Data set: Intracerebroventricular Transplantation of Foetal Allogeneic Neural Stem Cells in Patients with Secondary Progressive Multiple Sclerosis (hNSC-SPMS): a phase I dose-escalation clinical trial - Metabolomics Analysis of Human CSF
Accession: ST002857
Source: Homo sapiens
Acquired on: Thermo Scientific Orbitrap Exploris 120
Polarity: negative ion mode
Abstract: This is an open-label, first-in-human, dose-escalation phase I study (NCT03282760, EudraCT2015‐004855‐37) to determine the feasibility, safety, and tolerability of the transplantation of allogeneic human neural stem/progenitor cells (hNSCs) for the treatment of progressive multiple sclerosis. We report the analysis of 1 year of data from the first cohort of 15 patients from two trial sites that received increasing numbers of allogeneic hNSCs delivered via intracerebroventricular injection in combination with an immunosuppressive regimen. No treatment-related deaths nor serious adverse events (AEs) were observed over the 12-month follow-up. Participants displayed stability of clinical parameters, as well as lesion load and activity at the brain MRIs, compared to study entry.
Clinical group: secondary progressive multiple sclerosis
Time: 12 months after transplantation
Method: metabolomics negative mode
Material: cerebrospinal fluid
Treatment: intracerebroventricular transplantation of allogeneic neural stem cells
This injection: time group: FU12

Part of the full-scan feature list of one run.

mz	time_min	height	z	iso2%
213.150	3.81	1.3e5	-	-
436.821	3.81	1.1e5	-	-
158.993	3.81	1.1e5	-	-
202.929	3.81	1.0e5	-	-
391.297	3.81	9.0e4	-	-
361.259	3.81	8.3e4	-	-
161.914	3.81	7.9e4	-	-
279.870	3.81	7.3e4	-	-
100.968	3.81	7.0e4	-	-
96.960	3.81	1.3e6	-	-
178.945	3.81	5.3e5	-	-
135.895	3.81	3.1e5	-	-
354.852	3.81	2.7e5	1	41
122.072	3.81	1.5e5	-	-
137.892	3.81	1.3e5	-	-
238.892	3.81	9.5e4	-	-
260.873	3.81	9.4e4	-	-
258.918	3.81	8.2e4	-	-
318.885	3.81	6.9e4	-	-
237.916	3.81	6.9e4	-	-
236.916	3.82	3.0e5	-	-
238.912	3.82	2.5e5	-	-
290.903	3.82	1.5e5	-	-
132.900	3.82	1.5e5	-	-
316.890	3.82	1.3e5	-	-
504.122	3.82	9.4e4	-	-
216.909	3.82	9.0e4	-	-
292.900	3.82	8.8e4	-	-
240.908	3.82	8.2e4	-	-
146.926	3.82	8.1e4	-	-
256.922	3.82	8.0e4	-	-
257.176	3.82	5.4e5	-	-
157.123	3.82	3.9e5	1	-
352.856	3.82	2.4e5	1	-
234.872	3.82	1.2e5	-	-
203.869	3.82	1.1e5	-	-
325.184	3.82	8.0e4	-	-
340.796	3.82	7.9e4	-	-
237.871	3.82	1.2e5	-	-
171.139	3.83	4.6e5	1	-
88.988	3.83	3.9e5	-	-
271.228	3.83	9.6e4	-	-
242.873	3.83	9.1e4	-	-
236.870	3.83	7.7e4	-	-
236.879	3.83	6.8e4	-	-
94.981	3.83	2.8e5	-	-
185.155	3.84	1.4e5	-	-
239.871	3.84	7.8e4	-	-
114.936	3.84	6.0e5	-	-
240.871	3.84	2.2e5	-	-
205.867	3.84	7.6e4	-	-
130.931	3.85	4.7e5	-	-
116.934	3.85	2.5e5	-	-
132.929	3.85	2.1e5	-	-
154.947	3.85	1.0e5	-	-
339.003	3.85	8.0e4	-	-
94.981	3.86	3.5e5	-	-
238.870	3.86	1.5e5	-	-
240.077	3.86	1.2e5	-	-
133.014	3.86	6.7e4	-	-
172.958	3.86	2.6e5	-	-
199.170	3.86	2.0e5	1	-
176.895	3.86	7.5e4	-	-
328.984	3.86	7.0e4	-	-
204.971	3.86	1.3e5	-	-
101.024	3.87	3.7e5	-	-
329.270	3.87	1.1e5	1	-
365.267	3.87	6.8e4	-	-
383.189	3.87	3.2e5	1	-
379.252	3.87	1.1e5	-	-
65.015	3.88	1.3e6	1	-
130.931	3.88	4.1e5	-	-
192.911	3.88	2.4e5	-	-
93.021	3.88	1.4e5	-	-
225.186	3.88	1.3e5	-	-
195.906	3.89	6.4e5	1	-
272.883	3.89	5.2e5	-	-
166.040	3.89	3.1e5	-	-
213.186	3.89	1.2e5	-	-
96.970	3.90	2.8e5	-	-
118.927	3.90	1.8e5	-	-
222.937	3.90	7.4e4	-	-
196.904	3.90	6.9e4	-	-
96.970	3.91	2.9e5	-	-
273.883	3.92	1.1e5	-	-
227.202	3.92	2.6e5	-	-
88.988	3.92	2.2e5	-	-
204.971	3.94	9.8e4	-	-
161.100	3.94	1.4e5	-	-
120.032	3.96	2.6e5	-	-
78.959	3.96	8.5e4	-	-
389.077	3.96	9.9e4	-	-
167.038	3.97	1.7e5	-	-
166.040	3.97	2.7e5	-	-
88.988	3.97	1.9e5	-	-
103.004	3.97	1.5e5	-	-
191.020	4.00	2.3e5	-	-
96.970	4.00	3.4e5	-	-
106.041	4.00	1.1e5	-	-
216.854	4.01	2.9e5	-	-
294.831	4.01	9.2e4	-	-
120.032	4.02	2.4e5	-	-
217.854	4.03	7.6e4	-	-
256.846	4.06	1.5e5	-	-
220.914	4.10	1.1e5	-	-
74.025	4.12	1.2e5	-	-
83.025	4.13	2.0e5	-	-
167.038	4.13	1.5e5	-	-
181.009	4.15	1.9e5	-	-
182.989	4.16	6.9e4	-	-
246.981	4.16	2.1e5	-	-
100.986	4.16	1.1e5	-	-
352.945	4.16	9.9e4	-	-
310.935	4.16	8.8e4	-	-
286.974	4.17	1.3e5	-	-
270.942	4.17	1.2e5	-	-
392.938	4.17	7.9e4	-	-
376.907	4.17	6.8e4	-	-
204.971	4.17	2.5e5	-	-
116.972	4.17	2.1e5	-	-
83.025	4.17	1.9e5	-	-
162.960	4.17	9.0e4	-	-
328.984	4.17	7.8e4	-	-
368.977	4.17	6.7e4	-	-
181.009	4.18	1.9e5	-	-
176.984	4.18	9.6e4	-	-
156.991	4.19	1.2e5	-	-
98.025	4.23	1.2e5	-	-
106.041	4.29	1.3e5	-	-
109.041	4.29	1.0e5	-	-
96.970	4.31	2.0e5	-	-
93.021	4.33	1.3e5	-	-
109.041	4.35	9.3e4	-	-
166.040	4.37	1.6e5	-	-
147.959	4.38	1.0e5	-	-
74.025	4.39	1.8e5	-	-
201.026	4.40	1.3e5	-	-
159.894	4.42	9.4e4	-	-
93.021	4.44	1.3e5	-	-
166.040	4.49	1.5e5	-	-
74.025	4.50	1.8e5	-	-
116.972	4.51	1.3e5	-	-
116.972	4.54	1.4e5	-	-
389.309	4.55	7.8e4	-	-
116.972	4.59	1.2e5	-	-
75.009	4.59	1.4e5	-	-
116.972	4.61	1.3e5	-	-
93.021	4.63	1.2e5	-	-
93.021	4.67	1.4e5	-	-
116.972	4.69	1.2e5	-	-
86.025	4.73	1.1e5	-	-
116.972	4.74	1.4e5	-	-
93.021	4.75	1.3e5	-	-
93.021	4.83	1.4e5	-	-
114.934	4.83	1.4e5	-	-
167.038	4.94	6.9e4	-	-
93.021	4.99	1.3e5	-	-
